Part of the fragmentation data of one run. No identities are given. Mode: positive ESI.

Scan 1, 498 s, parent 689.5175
98.9833	4
184.0740	100
185.0793	9
226.9448	9
337.2104	3
553.3074	3
687.4337	4
687.5099	4
689.5128	92

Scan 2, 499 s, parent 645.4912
147.1036	3
175.1183	3
184.0690	8
206.9151	3
227.1164	3
235.1158	2
243.2174	6
244.9737	3
271.2020	4
299.2022	2
310.3194	3
319.2060	3
321.2358	5
347.2197	5
349.1323	3
349.2277	5
365.3210	3
398.9256	3
440.3683	2
626.3964	3
628.4630	3
642.4438	4
643.3708	3
643.4086	3
643.4516	6
645.4922	100

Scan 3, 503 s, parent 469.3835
109.1053	4
164.9126	6
200.9571	5
322.7898	5
401.3035	5
416.2229	4
425.3378	6
427.1288	4
427.2685	6
427.3461	6
469.3837	100

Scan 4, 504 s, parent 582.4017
137.1325	2
184.8966	2
197.1194	2
226.9538	2
279.8764	2
280.2682	2
342.2070	1
369.2621	2
466.4010	2
579.3828	2
579.4263	2
580.3527	3
580.4249	3
582.4069	100

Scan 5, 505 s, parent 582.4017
582.4004	100

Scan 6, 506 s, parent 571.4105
115.1064	11
117.0934	22
173.0979	9
173.1243	13
173.1562	100
174.1586	11
231.1962	34
233.1729	8
255.1384	8
255.1583	14
289.2399	10
311.2221	13
369.2560	17
370.2632	13
371.2340	40
387.2625	14
427.3109	9
428.3158	9
429.2778	9
430.2796	15
445.2837	9
485.3503	11
487.2983	10
488.3370	8
543.3947	13
545.3665	10
569.3810	11
571.4069	17

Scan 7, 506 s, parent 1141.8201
254.1748	1
412.3936	1
427.2368	1
508.4679	2
615.4069	1
695.4184	1
710.4364	1
1139.7736	1
1141.8184	100

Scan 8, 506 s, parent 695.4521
146.9798	5
170.0407	4
184.0698	8
200.9474	3
262.2471	4
263.2055	4
264.2785	5
347.2170	7
349.2264	4
357.2723	8
358.2537	5
369.3472	4
393.3501	5
414.2527	4
474.4446	4
514.3511	5
514.4449	20
514.4642	22
515.3896	4
515.4552	8
522.3492	4
560.2547	6
638.3866	5
638.4478	16
692.4512	6
692.4906	5
693.4349	9
695.4537	100

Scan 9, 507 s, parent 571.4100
115.1141	39
116.1189	9
117.0867	16
173.1550	100
174.1599	12
231.1921	18
252.8772	6
255.1564	7
311.2192	21
313.1923	12
369.2543	17
371.2396	26
372.2445	12
387.2734	9
427.2411	6
427.2803	9
429.2733	21
430.2811	7
445.3107	11
446.3187	8
485.3300	6
486.3501	6
487.3111	12
503.3112	6
543.3746	10
544.3895	6
569.4056	7
569.5459	6

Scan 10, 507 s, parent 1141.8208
107.0821	1
164.9258	1
184.0363	1
184.0821	1
185.0765	1
226.9472	1
274.0892	1
354.3134	1
468.2547	1
487.2758	1
490.4259	1
508.4708	1
509.3850	1
525.3919	1
525.8036	1
553.3549	1
630.3466	1
637.4120	1
649.3772	1
660.4659	1
665.3154	1
695.4148	1
697.4189	1
700.2703	1
765.5045	1
808.5374	1
850.6714	1
1141.8221	100

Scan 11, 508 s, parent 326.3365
95.0931	4
97.0836	3
100.0745	4
102.0924	10
119.0924	4
153.0755	4
158.0273	3
162.0505	3
184.0726	4
186.1816	3
226.0730	3
227.0821	3
229.1011	3
233.0201	3
233.0425	5
236.2427	5
251.0514	3
326.3387	100

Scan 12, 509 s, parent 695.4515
104.9893	2
146.9851	3
184.0754	3
185.0698	3
200.9536	5
226.9478	3
260.0349	2
263.1283	2
270.9502	2
292.9960	2
347.2065	4
348.2252	3
504.4164	2
514.4114	5
514.4637	17
515.3959	2
515.4618	6
549.4345	3
560.2208	2
560.2643	2
638.4506	9
639.4659	2
657.4026	2
692.5435	2
693.0787	2
693.4417	3
693.4874	3
695.4489	100

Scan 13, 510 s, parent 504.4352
147.1220	6
184.8869	12
240.1955	5
252.8791	7
320.8707	3
459.3406	4
461.3308	5
501.3658	6
502.3056	6
504.4322	100

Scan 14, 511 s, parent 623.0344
125.9923	8
173.1391	9
226.9541	6
248.9770	6
274.9323	7
289.9524	10
290.9253	9
311.9451	6
331.9508	12
351.9626	12
354.9420	6
391.9517	8
393.9640	19
413.9851	18
414.9787	7
415.9676	17
455.9767	27
476.0003	30
477.9882	41
539.8713	11
540.0027	96
541.0082	12
558.0204	39
559.0140	9
620.4615	7
621.3908	9
621.4453	12
623.0312	100

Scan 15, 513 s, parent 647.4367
125.0896	3
149.1353	3
163.0635	3
174.9499	3
184.0843	6
200.9586	4
216.9235	3
221.1577	3
249.1442	3
261.1793	3
273.1578	3
293.2188	3
327.2195	3
335.2094	4
335.2438	3
347.2210	11
349.0645	3
349.1959	3
349.2292	7
577.5007	3
644.5195	3
645.3970	15
645.4700	12
647.4305	100

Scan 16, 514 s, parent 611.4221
132.9821	1
142.9413	1
164.9182	2
184.0702	1
185.8807	1
200.9527	4
201.1676	1
216.9249	1
226.9309	1
257.2240	2
258.2230	1
270.9501	1
270.9760	1
283.2741	1
309.2417	1
336.8818	1
336.9314	1
371.2324	1
411.3813	1
543.3325	1
544.2806	1
545.2651	1
608.3995	1
608.4928	1
609.2977	1
609.4291	1
609.4714	1
611.4240	100

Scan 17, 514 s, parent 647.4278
161.1361	3
175.0275	3
184.0548	3
184.0797	8
249.1364	6
263.2113	3
311.2209	3
331.2188	4
333.2168	4
335.2131	5
337.1778	4
345.2466	3
347.2151	3
348.1984	3
349.1859	5
349.2311	9
363.2007	3
375.2598	3
497.3521	4
611.4153	4
640.4562	3
644.4215	4
644.4680	7
645.2531	4
645.3276	3
645.4106	11
645.4865	15
647.4222	100

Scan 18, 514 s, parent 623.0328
245.9369	6
247.9334	6
287.9517	11
289.9366	7
290.9255	7
309.9514	6
311.9515	6
331.9568	9
351.9564	8
353.9579	5
354.9447	8
371.9652	6
373.9648	10
391.9730	6
393.9639	25
411.9903	5
413.9785	13
415.9704	15
455.9845	33
475.9955	29
477.9873	32
493.9916	6
540.0046	100
541.0067	13
558.0162	34
559.0135	6
620.4835	7
623.0355	86

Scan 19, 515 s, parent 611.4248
611.2427	1
611.4228	100

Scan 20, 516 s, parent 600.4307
115.0801	6
115.1140	29
117.0874	11
159.1318	7
173.1549	100
174.1599	17
175.1325	5
200.9572	6
226.9543	8
231.1629	6
231.1954	24
289.2390	7
311.2251	10
349.2366	10
369.2533	18
371.2370	21
372.2202	7
372.2448	5
387.2665	11
427.3106	10
429.2831	13
430.2907	9
445.2846	6
445.3132	9
487.3176	13
543.3939	8
544.3917	5
561.4003	7

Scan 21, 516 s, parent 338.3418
97.0606	42
97.1063	71
100.0803	54
111.0789	38
116.0923	31
125.0975	33
135.1143	33
139.1104	31
171.0444	33
184.0503	39
184.0742	100
213.0235	32
336.2339	36

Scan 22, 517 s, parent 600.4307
115.1132	22
117.0904	10
158.9633	8
173.1548	100
174.1557	10
175.1271	8
185.1351	6
200.9514	12
226.9570	9
231.1664	6
231.1950	30
233.1386	6
233.1698	6
311.2150	16
349.2474	6
369.2557	12
371.2405	9
372.2312	6
427.3009	7
429.2732	8
445.2985	6
487.3318	16
488.3353	5
503.3822	5
543.3581	8
543.3970	7
561.3314	7
600.4300	5

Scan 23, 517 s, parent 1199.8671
135.0044	2
226.9520	5
297.9874	2
519.8104	2
524.8285	2
722.5962	2
732.6761	2
805.2681	2
835.6361	2
939.5995	2
1001.1747	2
1199.8676	100

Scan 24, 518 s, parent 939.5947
142.9438	6
164.9218	4
184.0715	5
226.9496	8
242.8372	4
252.8774	8
259.1529	4
284.9435	4
336.3890	4
521.3933	4
900.5367	6
920.5364	5
937.5756	17
939.5951	100

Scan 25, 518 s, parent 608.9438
135.0095	18
173.1572	21
174.1547	20
184.0715	26
200.9525	92
257.2277	34
277.1930	22
301.8766	18
313.2729	30
336.9195	18
543.3744	17
544.2736	21
605.4104	19
605.4622	42
606.3961	26
606.4379	27
607.4344	100

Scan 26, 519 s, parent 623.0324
287.9470	10
290.9255	6
311.9443	6
329.9612	7
331.9557	13
351.9420	6
351.9720	8
352.9470	5
353.9554	15
371.9706	5
393.9685	26
395.9618	10
413.9801	28
415.9774	15
455.9433	7
455.9897	32
457.9463	5
457.9848	12
475.9941	21
477.9285	7
477.9931	55
478.9832	12
539.9005	8
540.0032	100
541.0002	20
558.0206	27
621.4523	6
623.0301	94

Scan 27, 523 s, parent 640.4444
173.1481	1
226.9512	1
638.4159	1
638.4609	1
640.4426	100

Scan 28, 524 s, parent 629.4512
115.1139	7
117.0926	11
173.1561	100
174.1586	11
175.1360	7
218.9218	6
231.1973	21
232.2017	8
233.1781	9
251.1772	6
255.1426	6
289.2378	5
311.2056	8
313.1993	10
349.2277	15
369.2581	6
371.2330	13
387.2723	10
427.3108	8
429.2229	8
429.2748	15
485.3511	7
487.3260	9
543.3773	6
543.4163	9
560.2635	12
627.4515	26
629.4506	21

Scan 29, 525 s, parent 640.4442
639.4579	1
640.4432	100

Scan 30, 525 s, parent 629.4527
115.1119	28
116.1198	8
117.0936	9
173.1551	100
174.1595	12
231.1914	34
233.1734	8
255.1535	7
283.0775	7
289.2350	8
311.2200	15
313.1992	10
331.2084	10
349.2339	31
369.2541	15
371.2420	24
372.2410	11
387.2613	16
427.2957	10
429.2244	10
429.2834	27
445.3142	8
487.3253	11
503.3491	9
559.3841	8
560.2625	8
627.3563	10
627.4185	12

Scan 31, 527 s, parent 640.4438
639.4435	1
639.9429	1
640.4440	100
640.7010	1

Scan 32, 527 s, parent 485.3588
147.9923	6
158.9614	5
184.8832	8
206.1489	5
208.2045	5
216.9104	5
219.0575	9
483.3864	7
485.3563	100

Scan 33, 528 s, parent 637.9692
158.9655	23
173.1546	39
184.8889	30
200.9544	29
209.1095	23
226.9486	100
264.2655	19
323.2018	20
331.2298	21
349.2334	24
357.1938	23
430.3331	24
538.7410	21
569.3919	19
634.4825	48
635.3083	19
635.4278	40
635.4866	78
636.3786	44
636.4496	34

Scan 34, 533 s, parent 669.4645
226.9512	1
532.4685	2
533.4736	1
603.4514	1
667.4473	1
667.4923	1
669.4658	100

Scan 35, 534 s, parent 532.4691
148.0203	2
158.9664	8
195.0389	2
200.1136	2
493.3494	2
503.4135	2
529.4279	2
532.4644	100

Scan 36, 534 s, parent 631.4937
134.9963	7
158.9639	14
173.1517	10
183.1334	5
209.1117	17
226.9272	5
226.9546	22
235.1226	6
242.8421	5
249.1491	12
311.2206	5
319.2165	5
320.2468	6
329.2123	5
335.2358	5
337.2356	9
349.1677	7
349.2353	76
350.2313	12
371.2375	8
560.2474	6
562.3431	5
629.4302	21
629.4717	39
631.4857	100

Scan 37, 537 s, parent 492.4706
109.0904	5
113.9632	5
142.9283	6
154.1617	5
160.0828	6
184.8973	12
196.2039	9
203.1871	5
208.2071	100
209.2044	5
218.9232	7
224.2413	9
225.2403	6
226.2045	9
236.1926	6
236.2370	50
237.2349	14
254.2482	7
268.1583	5
284.3026	5
318.7819	5
380.6531	4
381.7872	5
474.4761	5
476.2982	5
489.3723	6
489.4196	5
490.2138	5

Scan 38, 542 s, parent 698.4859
173.1508	2
174.1560	1
200.9548	2
226.9550	7
228.9526	1
313.1958	2
333.1873	1
333.2397	1
369.2487	1
386.2791	1
421.2309	1
514.4100	1
532.4735	2
560.2581	2
561.2647	2
629.4937	1
630.4644	1
631.4936	3
632.4948	2
633.5026	1
638.4636	3
639.4353	1
664.5334	1
695.4432	3
695.5095	4
696.1821	1
696.5235	2
698.4870	100

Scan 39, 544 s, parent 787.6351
158.9650	10
184.0701	43
185.0810	6
215.1047	3
226.9527	11
275.1982	3
275.9099	4
310.9195	3
405.2478	13
405.3135	100
406.2616	7
406.3163	25
407.2841	3
407.3316	3
423.3201	34
424.3296	11
446.3352	5
447.3425	4
488.7696	4
514.8508	4
621.4270	3
783.5494	3
785.5117	7

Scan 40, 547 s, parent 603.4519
125.1303	4
142.9444	7
158.9386	4
161.0226	4
161.1355	4
184.8813	6
200.0089	4
200.9412	4
251.1127	3
263.1579	3
293.1851	7
301.2088	4
318.2436	5
319.2431	7
320.2557	6
321.2318	7
322.2000	4
347.1846	6
349.1597	4
533.4821	4
535.4896	4
539.2485	4
546.4922	8
600.4840	5
600.5147	7
601.3582	6
601.4604	10
603.4607	100

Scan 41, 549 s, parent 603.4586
149.9297	6
158.9673	9
183.0914	6
210.1778	5
235.0536	6
293.1819	6
316.1995	5
318.2179	7
319.2201	10
320.2118	8
320.2498	31
321.2044	10
321.2465	12
327.2887	6
347.2137	7
349.2048	5
349.2431	11
531.1354	5
533.4700	6
546.4643	7
566.3541	6
600.3842	6
600.4410	7
600.4880	7
601.2653	8
601.3367	5
601.4473	21
603.4599	100

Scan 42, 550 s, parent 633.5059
158.9638	2
209.1170	4
226.9510	6
249.1477	3
313.2692	4
319.2213	4
321.2386	5
349.1742	3
349.2318	11
375.2489	4
377.2620	9
378.2647	3
630.4632	13
630.4836	12
631.4871	72
633.5012	100

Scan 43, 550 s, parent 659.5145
111.0873	2
123.0779	2
133.0943	2
236.1154	2
261.2269	2
275.0065	2
303.2431	2
313.2689	3
321.2429	5
322.2416	2
335.2497	2
339.2921	2
351.2466	17
361.2314	2
363.2174	2
375.2381	2
376.2340	2
377.2228	2
377.2751	5
378.2641	2
407.2558	3
407.2802	3
601.4255	2
656.5145	4
657.3661	3
657.5157	18
659.5201	100

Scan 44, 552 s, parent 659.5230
109.1099	2
125.1347	2
138.1442	1
184.8849	2
204.1076	2
209.1127	1
313.2762	1
319.2242	3
321.2240	8
322.2408	3
339.2866	4
351.2509	15
361.2534	2
362.2686	2
375.2299	1
377.2735	3
407.2796	3
445.2902	1
620.5146	2
656.4500	1
656.4932	2
656.5577	3
657.3540	2
657.4595	12
657.5007	19
659.5178	100

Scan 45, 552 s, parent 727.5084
132.0881	1
214.1323	1
214.1539	1
222.8805	1
253.1067	1
340.2960	1
355.2198	1
362.2859	1
505.3351	1
544.5082	1
561.2643	1
657.4910	2
659.3735	1
659.4209	1
659.4809	4
659.5255	7
660.4800	2
660.5306	4
661.5291	1
685.4394	3
686.4611	1
724.4213	2
724.5356	2
724.5746	2
724.6272	1
725.4791	2
725.5203	3
727.5083	100

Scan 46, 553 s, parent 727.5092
107.9666	1
115.1156	1
216.9187	1
231.1943	1
243.1860	1
457.3663	1
591.4108	1
657.5106	1
659.5265	3
660.5250	1
661.4227	1
661.5330	1
685.4264	1
686.4329	1
724.5796	1
725.5220	1
727.5071	100

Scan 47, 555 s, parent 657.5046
104.0770	1
125.0947	1
134.9972	1
161.0294	1
216.9211	2
218.9210	1
225.0450	1
226.9479	2
237.1476	1
319.1649	1
319.2241	9
320.2157	3
321.2402	2
335.1262	1
339.2768	1
340.3000	2
345.2065	1
346.7619	1
349.2253	2
359.1858	1
361.3042	1
375.2482	5
376.2407	2
457.3604	2
590.4332	1
655.4457	2
655.5018	3
657.5011	100

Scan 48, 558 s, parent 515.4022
123.0478	5
206.1055	5
226.9462	8
244.7965	5
249.0582	6
249.1098	100
250.1068	10
261.1066	5
283.2693	6
471.3596	4
475.3784	5
513.3757	8
513.5232	6

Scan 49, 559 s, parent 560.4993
142.9323	6
158.9511	3
158.9687	6
164.9217	3
191.0323	7
218.9220	6
334.2250	3
354.9766	3
433.0756	3
520.3579	5
521.3789	3
558.1577	4
558.4775	4
560.4974	100

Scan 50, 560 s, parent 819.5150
158.9585	6
168.0696	5
184.0814	5
206.8910	4
216.9120	10
226.9557	17
243.9444	6
364.9384	5
394.2169	5
560.5037	12
599.3716	4
641.2200	5
707.3851	10
708.3795	7
762.2888	5
762.3250	8
762.4492	100
762.5349	6
763.4409	39
764.3665	5
764.4092	6
764.4573	16
817.5880	6
819.5267	20

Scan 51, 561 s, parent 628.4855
158.9622	5
226.9501	3
319.2285	8
560.3953	6
560.5016	100
561.5031	43
562.4543	6
562.5028	8
585.3849	3
626.4960	3

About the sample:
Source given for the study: animalia
MS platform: maXis
Preparation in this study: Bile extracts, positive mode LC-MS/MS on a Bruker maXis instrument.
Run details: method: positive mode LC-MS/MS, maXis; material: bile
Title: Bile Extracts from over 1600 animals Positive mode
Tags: Bile Acids, Animals, Bile Salts
